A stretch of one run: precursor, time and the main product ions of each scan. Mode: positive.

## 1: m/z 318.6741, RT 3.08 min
major, > 40 %: 116.071	233.129
moderate, 10–40 %: 136.077	233.167	261.127	261.158
minor, ≤ 10 %: 117.074	120.078	234.130	234.167

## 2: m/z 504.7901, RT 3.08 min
major, > 40 %: 229.157	230.114
moderate, 10–40 %: 166.060	231.118	245.126	261.158	339.197
minor, ≤ 10 %: 213.085	215.137	226.118

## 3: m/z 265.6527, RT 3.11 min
major, > 40 %: 86.098	127.089	155.083
moderate, 10–40 %: 115.089	120.082	132.105	217.129	229.156	256.143	262.161

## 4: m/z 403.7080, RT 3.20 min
major, > 40 %: 245.115
moderate, 10–40 %: 116.068	217.134	219.146	246.118	247.145	318.177
minor, ≤ 10 %: 118.084	121.079	169.093

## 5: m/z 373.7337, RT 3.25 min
major, > 40 %: 116.072
moderate, 10–40 %: 229.156	245.130	290.175	308.173	309.179
minor, ≤ 10 %: 86.098	110.071	148.062	244.174

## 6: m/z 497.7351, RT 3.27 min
major, > 40 %: 116.072
moderate, 10–40 %: 136.076	217.118	376.190
minor, ≤ 10 %: 218.125	229.158	230.119	261.124	279.140	358.136

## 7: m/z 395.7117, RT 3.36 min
major, > 40 %: 229.155	245.129	261.124
moderate, 10–40 %: 120.082	136.076	217.135	230.159	233.127	286.182	290.149

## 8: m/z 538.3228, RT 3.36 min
major, > 40 %: 215.139
moderate, 10–40 %: 86.096	116.074	183.150	195.116	213.124	216.139	229.155	328.223	538.317

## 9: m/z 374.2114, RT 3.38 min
major, > 40 %: 326.207
moderate, 10–40 %: 181.135	209.130	213.123	229.158	327.213	374.208
minor, ≤ 10 %: 120.080	167.117	168.079

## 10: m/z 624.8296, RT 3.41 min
major, > 40 %: 116.070	217.082	229.157	230.114	245.118	622.028
moderate, 10–40 %: 201.124	244.131	341.192	624.833

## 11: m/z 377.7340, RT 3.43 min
major, > 40 %: 229.155
moderate, 10–40 %: 195.147	197.129	225.174	230.157	263.141	265.173	282.195	291.147	296.191

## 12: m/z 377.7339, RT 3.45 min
major, > 40 %: 229.155
moderate, 10–40 %: 116.072	169.082	183.145	230.163	237.171	282.192	290.142	296.202	318.127

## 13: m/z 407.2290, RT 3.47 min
major, > 40 %: 215.141
moderate, 10–40 %: 193.096	407.232
minor, ≤ 10 %: 116.073	134.047	165.103	169.131	194.105	216.141

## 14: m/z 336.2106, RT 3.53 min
major, > 40 %: 120.082	132.100	171.148
moderate, 10–40 %: 86.101	185.169	199.149	217.132	245.128	263.138	279.166

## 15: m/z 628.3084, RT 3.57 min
major, > 40 %: 211.144	326.207
moderate, 10–40 %: 116.070	183.150	229.155	231.126	259.117	327.208	356.171	469.255

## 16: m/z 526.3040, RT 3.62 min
major, > 40 %: 229.154	526.304
moderate, 10–40 %: 116.071	171.094	215.141	229.118	264.136	312.172	395.235	524.297

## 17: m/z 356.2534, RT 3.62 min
major, > 40 %: 356.255
moderate, 10–40 %: 116.072	154.162	183.155	194.139	207.117	211.147	229.149	243.172	339.209

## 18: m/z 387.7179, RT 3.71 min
major, > 40 %: 229.152
moderate, 10–40 %: 116.074	186.092	215.118	215.139	217.130	230.155	243.113	272.158	302.158

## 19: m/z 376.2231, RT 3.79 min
major, > 40 %: 185.069	263.136	376.228
moderate, 10–40 %: 244.169	245.075	245.119	259.142	260.052	263.109	317.161

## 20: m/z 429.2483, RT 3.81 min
major, > 40 %: 429.250
moderate, 10–40 %: 198.122	215.136	227.154	229.146	298.177
minor, ≤ 10 %: 187.100	270.173	316.168	377.165

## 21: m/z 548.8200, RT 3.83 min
major, > 40 %: 230.112	473.274
moderate, 10–40 %: 116.070	229.156	245.116	245.131	263.137	264.132	360.193	474.268

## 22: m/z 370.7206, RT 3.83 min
major, > 40 %: 244.129	273.195
moderate, 10–40 %: 147.080	160.113	174.129	187.102	227.101	274.196	301.186	302.196

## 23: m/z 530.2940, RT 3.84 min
major, > 40 %: 229.154	530.291
moderate, 10–40 %: 120.084	155.080	187.109	211.140	230.157	245.125	263.131	302.153

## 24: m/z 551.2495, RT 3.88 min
major, > 40 %: 551.244
moderate, 10–40 %: 116.070	133.065	183.156	229.153	230.116	244.130	307.081	326.213	533.235

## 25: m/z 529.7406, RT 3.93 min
major, > 40 %: 229.154	529.740
moderate, 10–40 %: 166.082	213.129	227.115	230.157	245.112	255.114	283.109	442.721

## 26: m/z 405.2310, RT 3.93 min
major, > 40 %: 223.142	229.140	244.133
moderate, 10–40 %: 147.079	197.124	245.124	265.103	281.214	320.200	370.203

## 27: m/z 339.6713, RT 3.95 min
major, > 40 %: 116.070	258.064	325.140
moderate, 10–40 %: 183.151	257.079	326.143
minor, ≤ 10 %: 213.065	231.126	240.050	280.120

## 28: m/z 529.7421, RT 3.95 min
major, > 40 %: 229.158	255.109
moderate, 10–40 %: 116.073	217.121	217.133	227.121	230.160	283.101	284.145	326.216

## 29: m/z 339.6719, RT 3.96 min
major, > 40 %: 116.070	258.064	325.141
moderate, 10–40 %: 117.074	183.148	231.123	240.051
minor, ≤ 10 %: 239.064	244.106	326.151

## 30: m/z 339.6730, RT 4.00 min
major, > 40 %: 116.070	235.144	258.058	325.145
moderate, 10–40 %: 138.080	180.118	191.064	211.184	252.061	279.206

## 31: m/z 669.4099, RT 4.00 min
major, > 40 %: 229.160	261.149	326.208	337.227	344.183
moderate, 10–40 %: 183.149	195.114	211.143	244.133	245.112

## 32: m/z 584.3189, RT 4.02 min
major, > 40 %: 183.149	211.145	231.121	326.205	360.191	469.250	584.314
moderate, 10–40 %: 227.106	259.120	344.181

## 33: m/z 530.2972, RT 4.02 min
major, > 40 %: 229.154	283.098	283.118	340.155	530.297
moderate, 10–40 %: 116.071	227.116	315.107	381.168	513.265

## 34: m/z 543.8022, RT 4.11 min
major, > 40 %: 116.071
moderate, 10–40 %: 117.073	229.154	233.143	365.160
minor, ≤ 10 %: 201.121	240.175	316.191	326.202	474.269

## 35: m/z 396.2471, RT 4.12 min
major, > 40 %: 212.115	229.155	308.140
moderate, 10–40 %: 116.076	211.141	230.150	241.129	281.139	325.180	325.206

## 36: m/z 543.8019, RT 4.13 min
major, > 40 %: 116.073	229.155
moderate, 10–40 %: 117.075	120.056	136.081	211.145	245.103	245.133	261.143	364.178

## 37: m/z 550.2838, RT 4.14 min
major, > 40 %: 116.073	229.154	230.113	337.222
moderate, 10–40 %: 133.063	211.147	235.144	245.116	286.178	326.208

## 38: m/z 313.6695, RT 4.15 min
major, > 40 %: 116.071	206.057	273.135	301.128
moderate, 10–40 %: 160.049	178.057	183.147	188.044	200.163	302.132

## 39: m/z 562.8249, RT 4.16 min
major, > 40 %: 171.147	227.104	229.155	263.142	267.169	342.185	344.187
moderate, 10–40 %: 116.075	168.102	245.117

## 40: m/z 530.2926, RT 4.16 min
major, > 40 %: 229.153	530.293
moderate, 10–40 %: 86.093	116.072	213.150	230.155	245.107	284.134	411.180	411.235

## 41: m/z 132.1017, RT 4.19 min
major, > 40 %: 132.102
moderate, 10–40 %: 86.097

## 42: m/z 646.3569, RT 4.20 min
major, > 40 %: 360.196	361.196
moderate, 10–40 %: 160.122	183.146	229.151	259.175	263.142	264.140	287.183	326.214

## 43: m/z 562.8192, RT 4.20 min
major, > 40 %: 116.072	171.149	199.151	215.138	229.159	230.113	344.183
moderate, 10–40 %: 217.135	317.124	455.259

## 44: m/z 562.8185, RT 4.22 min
major, > 40 %: 118.089	171.149	229.158	230.113	344.182	345.179
moderate, 10–40 %: 199.146	326.167	361.196	455.271

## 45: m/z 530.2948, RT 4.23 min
major, > 40 %: 229.156
moderate, 10–40 %: 116.073	183.145	197.129	230.159	283.102	299.149	302.145	376.213	527.278

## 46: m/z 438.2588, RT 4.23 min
major, > 40 %: 116.068	182.116	211.142	229.152	235.147	295.205	323.206
moderate, 10–40 %: 241.138	313.174	324.215

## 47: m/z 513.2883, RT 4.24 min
major, > 40 %: 229.161	245.114
moderate, 10–40 %: 174.126	211.145	213.132	230.160	246.129	342.160	342.212	343.186

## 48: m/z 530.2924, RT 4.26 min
major, > 40 %: 229.153
moderate, 10–40 %: 215.142	230.163	244.122	271.134	276.104	358.186	394.091	527.284	528.282

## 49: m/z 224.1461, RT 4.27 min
major, > 40 %: 201.132
moderate, 10–40 %: 133.058	181.075	190.036	201.074	202.950	209.095	224.147

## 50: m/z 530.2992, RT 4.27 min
major, > 40 %: 229.155
moderate, 10–40 %: 169.079	230.163
minor, ≤ 10 %: 219.125	253.130	264.157	306.243	326.150	376.226	527.249

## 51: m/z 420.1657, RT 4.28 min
major, > 40 %: 420.169
moderate, 10–40 %: 144.012	168.121	175.057	208.093	230.113	231.133	261.080	273.140	303.119

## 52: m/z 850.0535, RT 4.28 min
major, > 40 %: 807.997	850.045
moderate, 10–40 %: 229.158	245.105	326.210	344.179	370.978	383.229	675.986	808.991

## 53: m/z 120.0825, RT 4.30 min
major, > 40 %: 120.081
moderate, 10–40 %: 119.088	120.045

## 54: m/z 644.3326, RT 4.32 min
major, > 40 %: 229.154
moderate, 10–40 %: 255.112	257.147	283.115	340.193	380.164	388.195	493.244	644.340
minor, ≤ 10 %: 360.193

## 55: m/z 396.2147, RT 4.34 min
major, > 40 %: 229.156
moderate, 10–40 %: 132.102	230.161	240.050	258.067	325.139	326.144	353.136	394.174
minor, ≤ 10 %: 273.138

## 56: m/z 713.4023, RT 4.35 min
major, > 40 %: 229.152	230.160	247.120	713.401
moderate, 10–40 %: 197.133	229.123	245.115	275.119	345.159	372.165

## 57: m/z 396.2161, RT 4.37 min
major, > 40 %: 229.153	325.137
moderate, 10–40 %: 116.074	145.115	199.057	209.165	240.053	252.087	254.052	353.139

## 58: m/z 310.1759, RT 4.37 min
major, > 40 %: 310.176
moderate, 10–40 %: 157.103	193.099	249.170	264.165	266.165	293.187	305.112
minor, ≤ 10 %: 178.085	217.129

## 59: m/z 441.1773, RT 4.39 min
major, > 40 %: 116.072	266.131	439.289	441.174
moderate, 10–40 %: 133.048	224.112	283.088	294.124	296.106	367.203

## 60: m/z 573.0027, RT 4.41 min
major, > 40 %: 120.080	205.096	288.118	343.168
moderate, 10–40 %: 116.074	129.103	200.140	201.121	244.095	456.244

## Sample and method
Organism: Staphylococcus epidermidis
Instrument: maXis
Extract: methanol
Setting: healthy human skin isolate
Material: bacterial culture supernatant extract
Medium: Tryptic Soy Broth
Dataset: Staphylococcus healthy skin isolates
